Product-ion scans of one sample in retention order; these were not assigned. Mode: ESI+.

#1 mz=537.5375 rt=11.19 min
281.296 : 10%
282.280 : 100%
283.283 : 18%
284.286 : 5%
299.304 : 22%
318.793 : 5%
336.804 : 7%
354.811 : 4%
381.801 : 9%
408.791 : 8%
426.796 : 7%
537.532 : 7%

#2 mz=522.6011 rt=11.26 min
270.317 : 4%
381.325 : 3%
522.597 : 100%

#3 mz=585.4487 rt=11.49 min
298.309 : 4%
529.384 : 5%
530.381 : 4%
558.013 : 5%
585.449 : 100%

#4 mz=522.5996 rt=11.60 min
522.597 : 100%

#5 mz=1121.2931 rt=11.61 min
227.199 : 6%
309.277 : 18%
1121.289 : 100%

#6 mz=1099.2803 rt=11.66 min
309.279 : 16%
310.286 : 8%
1096.431 : 5%
1099.280 : 100%

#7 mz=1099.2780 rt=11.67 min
227.202 : 8%
309.277 : 16%
310.281 : 4%
1099.280 : 100%

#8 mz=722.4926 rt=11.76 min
439.205 : 4%
495.267 : 25%
496.271 : 9%
551.329 : 33%
552.331 : 10%
553.333 : 2%
607.392 : 35%
608.396 : 14%
609.401 : 2%
663.454 : 23%
664.459 : 9%
665.459 : 3%
685.435 : 100%
686.441 : 22%

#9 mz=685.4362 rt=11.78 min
685.435 : 100%

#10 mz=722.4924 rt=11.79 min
439.205 : 4%
495.264 : 29%
496.269 : 6%
497.270 : 2%
551.328 : 31%
552.333 : 12%
553.334 : 3%
607.391 : 32%
608.395 : 15%
609.399 : 3%
663.453 : 23%
664.456 : 10%
685.435 : 100%
686.441 : 27%

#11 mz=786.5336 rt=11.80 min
123.090 : 18%
124.086 : 100%
125.082 : 50%
126.067 : 4%
126.086 : 4%
439.201 : 4%
495.262 : 16%
496.273 : 4%
551.331 : 16%
552.327 : 6%
553.342 : 2%
607.393 : 21%
608.398 : 5%
609.396 : 3%
663.450 : 17%
664.456 : 9%
665.456 : 3%

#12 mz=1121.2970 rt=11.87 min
227.203 : 6%
309.277 : 23%
1061.704 : 5%
1121.293 : 100%

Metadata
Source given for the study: food metagenome
Mass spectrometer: maXis
Run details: food source: plant; method: C18 reverse phase, positive ESI, maXis Impact HD; extract: ethanol-water (19:1); material: rice cakes
Data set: GFOP - Food - Italy - Italy plate2
